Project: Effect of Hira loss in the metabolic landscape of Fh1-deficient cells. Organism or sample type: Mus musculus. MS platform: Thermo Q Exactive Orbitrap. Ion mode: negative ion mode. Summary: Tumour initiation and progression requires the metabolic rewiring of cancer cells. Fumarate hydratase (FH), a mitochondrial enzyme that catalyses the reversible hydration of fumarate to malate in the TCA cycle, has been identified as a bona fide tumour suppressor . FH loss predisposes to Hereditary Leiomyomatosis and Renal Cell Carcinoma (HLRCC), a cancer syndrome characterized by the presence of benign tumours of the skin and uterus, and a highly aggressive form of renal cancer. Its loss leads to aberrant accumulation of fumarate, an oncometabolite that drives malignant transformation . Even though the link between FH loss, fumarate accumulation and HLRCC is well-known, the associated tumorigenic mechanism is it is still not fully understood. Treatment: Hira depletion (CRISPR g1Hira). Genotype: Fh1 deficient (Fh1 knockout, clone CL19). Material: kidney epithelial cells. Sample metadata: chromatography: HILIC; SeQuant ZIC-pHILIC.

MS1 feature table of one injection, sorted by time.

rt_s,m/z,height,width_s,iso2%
21,138.020,8.0e5,26,-
22,219.186,8.5e4,32,-
28,219.186,9.7e4,44,-
29,219.167,8.5e4,31,-
33,167.054,9.3e4,22,-
35,125.900,8.3e4,31,-
39,232.925,2.2e5,57,-
43,85.029,3.3e5,16,-
48,172.993,7.4e4,54,-
49,154.948,2.8e5,58,-
49,125.900,8.8e4,19,-
50,105.936,1.7e5,61,-
50,106.041,1.2e5,14,-
52,87.009,2.8e5,34,-
53,125.900,8.8e4,14,-
54,169.850,1.3e5,61,-
54,529.130,9.9e4,8,-
54,167.852,8.2e4,58,-
54,107.934,8.2e4,62,-
55,142.917,8.2e4,55,-
59,79.957,7.7e4,16,-
61,472.105,1.7e5,13,-
62,138.020,8.3e5,85,-
62,409.109,3.0e5,13,-
62,317.082,9.6e4,11,-
62,167.054,9.0e4,19,-
63,289.088,3.0e5,9,-
63,118.051,2.7e5,60,-
63,173.958,1.7e5,53,-
67,333.078,4.0e5,7,-
68,174.955,1.1e5,55,-
68,140.920,7.4e4,66,-
69,87.045,9.2e5,19,-
69,343.064,3.3e5,55,-
69,252.885,1.3e5,52,-
70,254.883,1.2e5,57,-
70,219.187,8.9e4,24,-
70,272.884,7.9e4,64,-
73,219.165,8.6e4,9,-
73,167.054,8.2e4,11,-
74,791.489,5.1e5,9,-
74,795.519,4.3e5,8,-
74,793.504,4.2e5,7,-
74,843.519,2.9e5,9,-
74,867.517,2.9e5,8,-
74,841.504,2.4e5,8,-
74,845.534,1.9e5,9,-
75,745.505,8.8e5,9,-
75,859.535,6.5e5,8,-
75,773.536,5.8e5,12,23
75,771.520,5.1e5,9,-
75,865.505,5.0e5,8,-
75,465.306,5.0e5,8,-
75,810.532,4.4e5,7,-
75,817.504,4.1e5,9,-
75,769.504,4.1e5,8,-
75,786.532,4.1e5,10,-
75,821.533,3.9e5,7,-
75,797.535,3.1e5,7,-
75,743.489,3.1e5,9,-
75,717.473,2.3e5,9,-
75,719.488,2.1e5,10,-
75,808.514,2.0e5,8,-
75,881.520,2.0e5,8,-
75,784.516,1.9e5,8,-
75,767.489,1.9e5,8,-
75,782.500,1.7e5,9,-
75,831.504,1.7e5,8,-
75,666.061,1.4e5,6,-
75,806.500,1.3e5,8,-
75,807.504,1.2e5,7,-
75,800.551,9.0e4,6,-
76,857.520,9.4e5,8,-
76,760.517,9.3e5,8,41
76,273.128,8.0e5,8,-
76,764.525,7.3e5,3,-
76,772.529,4.8e5,12,-
76,732.484,4.5e5,8,-
76,433.141,4.2e5,9,-
76,861.551,3.9e5,7,-
76,758.500,3.8e5,8,-
76,788.549,3.3e5,7,-
76,833.520,3.3e5,8,-
76,489.279,2.8e5,8,-
76,855.505,2.3e5,8,-
76,465.290,2.2e5,9,-
76,812.546,1.6e5,9,-
76,118.323,1.2e5,6,-
76,272.120,1.2e5,7,-
76,425.259,1.2e5,7,-
76,815.489,8.7e4,6,-
77,720.499,6.6e5,13,-
77,599.361,4.3e5,10,-
77,766.539,4.3e5,5,-
77,736.494,3.7e5,12,-
77,337.206,3.6e5,8,-
77,381.233,2.3e5,8,-
77,307.196,2.1e5,9,-
77,686.479,1.7e5,13,-
77,79.956,1.7e5,6,-
77,441.253,1.4e5,9,-
77,409.312,1.3e5,8,-
77,355.286,1.2e5,12,-
77,305.217,1.0e5,5,-
79,435.959,8.0e5,7,-
79,353.201,6.3e5,8,-
79,305.249,3.1e5,10,-
79,397.228,2.6e5,10,-
79,309.281,2.1e5,10,-
79,303.201,1.8e5,8,-
79,864.541,1.7e5,10,-
79,850.562,1.2e5,7,-
79,824.548,1.2e5,9,-
79,351.222,9.3e4,6,-
80,307.159,7.8e5,8,-
80,327.234,6.4e5,8,-
80,738.511,6.1e5,13,-
80,275.170,4.2e5,8,-
80,303.234,3.8e5,9,-
80,714.510,3.6e5,12,-
80,750.546,3.5e5,13,-
80,826.561,3.0e5,14,-
80,852.577,2.6e5,17,-
80,74.737,2.6e5,6,-
80,329.249,2.5e5,10,-
80,321.211,2.4e5,9,-
80,79.956,2.3e5,5,-
80,892.573,2.1e5,10,-
80,291.201,1.9e5,7,-
80,342.229,1.7e5,8,-
80,742.541,1.7e5,17,-
80,267.233,1.6e5,7,-
80,70.817,1.3e5,8,-
80,420.146,1.2e5,10,-
80,323.190,1.2e5,6,-
80,341.271,1.1e5,9,-
80,344.245,1.0e5,6,-
80,173.082,9.6e4,13,-
80,235.122,9.0e4,20,-
80,183.011,8.4e4,5,-
80,387.186,8.3e4,7,-
81,842.557,9.5e5,13,-
81,844.572,9.2e5,17,-
81,840.541,5.7e5,14,-
81,269.249,5.4e5,9,-
81,213.056,5.1e5,7,-
81,279.234,5.0e5,9,-
81,749.533,4.9e5,14,-
81,866.557,4.8e5,14,-
81,297.244,4.4e5,9,-
81,776.546,4.0e5,17,-
81,299.260,3.6e5,9,-
81,806.556,3.3e5,17,-
81,326.234,3.3e5,9,-
81,804.541,3.1e5,13,-
81,279.163,2.7e5,10,-
81,854.593,2.4e5,18,-
81,814.526,2.2e5,9,-
81,367.286,2.0e5,9,-
81,509.290,1.9e5,9,-
81,534.491,1.8e5,12,-
81,712.493,1.8e5,7,-
81,688.494,1.5e5,17,-
81,449.137,1.5e5,12,-
81,90.954,1.5e5,16,-
81,838.525,1.5e5,9,-
81,125.900,1.4e5,21,-
81,263.179,1.3e5,7,-
81,187.098,1.3e5,10,-
81,307.265,1.2e5,7,-
81,301.218,1.0e5,6,-
81,379.217,9.5e4,5,-
81,671.419,7.7e4,6,-
82,868.573,8.9e5,16,-
82,816.542,8.3e5,15,-
82,404.151,7.5e5,13,-
82,277.145,6.5e5,8,-
82,241.218,4.5e5,9,-
82,870.588,4.5e5,17,-
82,271.229,4.2e5,8,-
82,209.086,4.0e5,6,-
82,379.156,3.6e5,7,-
82,804.577,3.4e5,17,-
82,269.213,3.0e5,7,-
82,238.073,2.8e5,6,-
82,894.588,2.6e5,13,-
82,313.239,2.4e5,9,-
82,832.572,2.4e5,15,-
82,802.560,2.2e5,17,-
82,788.511,2.1e5,9,-
82,872.602,1.8e5,17,-
82,88.063,1.8e5,15,-
82,779.565,1.7e5,18,-
82,716.525,1.7e5,15,-
82,270.208,1.7e5,6,-
82,799.563,1.5e5,13,-
82,402.136,1.4e5,12,-
82,896.602,1.4e5,16,-
82,415.344,1.4e5,10,-
82,363.161,1.3e5,7,-
82,323.151,1.2e5,8,-
82,231.176,1.1e5,8,-
82,536.506,9.7e4,8,-
82,247.138,9.5e4,22,-
82,87.839,9.4e4,6,-
82,313.276,8.4e4,13,-
82,529.131,8.1e4,8,-
83,256.192,1.0e6,7,-
83,766.526,5.7e5,14,-
83,248.081,5.0e5,9,-
83,280.953,5.0e5,7,-
83,621.307,4.6e5,10,-
83,599.323,4.1e5,12,-
83,349.145,4.0e5,8,-
83,828.577,3.4e5,16,-
83,619.291,3.3e5,9,-
83,761.548,3.0e5,15,-
83,389.328,3.0e5,13,-
83,357.150,2.6e5,9,-
83,236.106,2.5e5,6,-
83,239.130,2.1e5,10,-
83,552.275,1.8e5,9,-
83,735.532,1.5e5,12,-
83,291.161,1.4e5,8,-
83,315.255,1.3e5,7,-
83,207.139,1.2e5,8,-
83,295.229,1.1e5,5,-
83,255.124,9.7e4,16,-
83,311.224,9.5e4,10,-
83,295.156,9.3e4,6,-
84,365.140,1.0e6,8,-
84,199.171,6.0e5,10,-
84,341.307,3.4e5,15,-
84,221.155,2.7e5,13,-
84,295.134,2.7e5,6,-
84,244.138,2.3e5,5,-
84,176.844,1.7e5,22,-
84,671.468,1.6e5,16,-
84,125.900,1.6e5,17,-
84,372.161,1.4e5,13,-
84,132.868,1.4e5,38,-
84,247.171,1.4e5,12,-
84,374.141,1.3e5,16,-
84,359.166,1.1e5,12,-
84,178.843,1.1e5,14,-
84,180.840,1.0e5,18,-
86,87.045,9.5e5,6,-
86,269.140,6.8e5,7,-
86,763.563,6.7e5,15,12
86,315.291,5.9e5,14,-
86,597.307,4.8e5,10,-
86,421.242,4.6e5,9,-
86,528.275,3.3e5,12,-
86,135.067,3.1e5,9,-
86,98.813,3.0e5,12,-
86,778.525,2.5e5,16,-
86,522.285,1.8e5,7,-
86,427.235,1.5e5,8,-
86,329.234,1.3e5,7,-
86,524.301,1.2e5,8,-
87,343.171,9.1e5,16,-
87,353.050,9.1e5,8,-
87,847.592,7.8e5,18,-
87,429.081,6.7e5,12,-
87,253.145,6.1e5,7,-
87,778.562,4.3e5,16,-
87,209.095,3.0e5,5,-
87,411.240,2.9e5,10,-
87,211.134,2.9e5,12,-
87,480.311,2.8e5,10,-
87,462.300,2.6e5,9,-
87,478.295,2.3e5,9,-
87,767.532,2.0e5,12,-
87,409.224,1.8e5,8,-
87,622.310,1.6e5,10,-
87,500.279,1.5e5,10,-
87,420.245,1.4e5,9,-
87,229.145,1.4e5,9,-
87,298.073,1.2e5,7,-
87,498.291,1.2e5,6,-
87,477.169,1.1e5,8,-
87,569.275,1.0e5,7,-
87,492.347,9.7e4,7,-
87,524.281,8.8e4,6,-
88,464.316,2.5e5,10,-
88,300.088,1.6e5,8,-
88,203.129,1.3e5,8,-
88,571.291,1.3e5,6,-
88,178.844,1.1e5,5,-
88,235.135,1.0e5,8,-
88,322.167,9.3e4,8,-
89,87.045,9.7e5,31,-
89,249.033,2.1e5,6,-
89,314.141,1.3e5,21,-
90,556.327,8.9e5,8,-
90,436.284,8.5e5,9,-
90,205.160,8.4e5,13,-
90,582.343,5.5e5,9,-
90,584.359,4.0e5,10,-
90,328.156,3.6e5,24,-
90,342.135,2.6e5,24,-
90,452.279,2.3e5,7,-
90,830.593,1.7e5,25,-
90,438.301,1.5e5,7,-
90,375.160,1.3e5,6,-
90,540.332,1.2e5,5,-
90,409.237,1.1e5,5,-
90,220.793,1.1e5,25,-
90,283.156,8.2e4,6,-
90,83.014,7.9e4,30,-
91,381.204,8.9e5,22,-
91,242.177,6.3e5,6,-
91,249.081,2.8e5,8,-
91,554.311,2.4e5,7,-
91,275.093,2.0e5,21,-
91,402.178,1.9e5,8,-
91,241.051,1.6e5,5,-
91,195.103,1.6e5,5,-
91,542.348,1.5e5,6,-
91,262.145,1.5e5,22,-
91,185.119,1.0e5,12,-
91,151.113,1.0e5,5,-
93,129.092,9.5e5,111,-
93,333.078,9.2e5,5,-
93,239.093,8.5e5,8,-
93,341.282,7.2e5,6,-
93,243.172,6.6e5,5,-
93,285.127,5.6e5,5,-
93,221.119,5.0e5,8,-
93,386.183,3.2e5,13,-
93,307.167,2.1e5,23,-
93,325.157,1.9e5,22,-
93,369.313,1.7e5,6,-
93,201.023,1.3e5,8,-
93,153.092,1.3e5,10,-
93,166.041,1.1e5,6,-
93,210.114,9.6e4,9,-
94,213.078,8.1e5,7,-
94,269.104,7.8e5,6,-
94,224.093,4.3e5,7,-
94,254.104,3.0e5,13,-
94,252.136,2.5e5,5,-
94,210.077,2.5e5,8,-
94,241.109,2.5e5,6,-
94,194.119,2.4e5,9,-
94,197.082,2.2e5,14,-
94,229.109,2.0e5,6,-
94,187.098,2.0e5,13,-
94,270.099,1.9e5,10,-
94,325.167,1.8e5,14,-
94,201.114,1.6e5,7,-
94,243.124,1.6e5,9,-
94,344.151,1.5e5,8,-
94,198.078,1.5e5,7,-
94,213.114,1.5e5,8,-
94,267.125,1.4e5,5,-
94,208.098,1.3e5,9,-
94,301.130,1.2e5,5,-
94,152.072,1.2e5,10,-
94,252.088,9.1e4,7,-
94,268.120,8.2e4,10,-
95,296.115,9.2e5,6,-
95,160.044,8.0e5,3,-
95,241.072,7.7e5,7,-
95,211.062,6.6e5,5,-
95,170.083,6.2e5,5,-
95,227.093,6.1e5,22,-
95,231.136,5.5e5,5,-
95,215.093,5.4e5,12,-
95,225.077,5.3e5,6,-
95,226.109,5.1e5,6,-
95,257.104,4.6e5,7,-
95,211.098,3.9e5,7,-
95,214.072,3.4e5,6,-
95,199.098,3.4e5,12,-
95,327.109,3.4e5,8,-
95,181.062,2.9e5,8,-
95,231.088,2.8e5,22,-
95,158.083,2.6e5,23,-
95,203.093,2.5e5,5,-
95,245.104,2.4e5,5,-
95,420.171,2.3e5,3,-
95,283.119,2.1e5,6,-
95,240.125,1.7e5,7,-
95,241.145,1.7e5,14,-
95,258.099,1.7e5,6,-
95,196.098,1.6e5,20,-
95,273.099,1.6e5,12,-
95,312.146,1.6e5,9,-
95,196.062,1.5e5,10,-
95,186.077,1.5e5,14,-
95,217.109,1.5e5,7,-
95,313.130,1.3e5,8,-
95,271.083,1.1e5,21,-
95,287.114,9.9e4,6,-
96,282.099,9.5e5,16,-
96,184.080,8.9e5,8,-
96,243.088,8.8e5,20,-
96,311.114,8.2e5,8,-
96,229.072,8.0e5,22,-
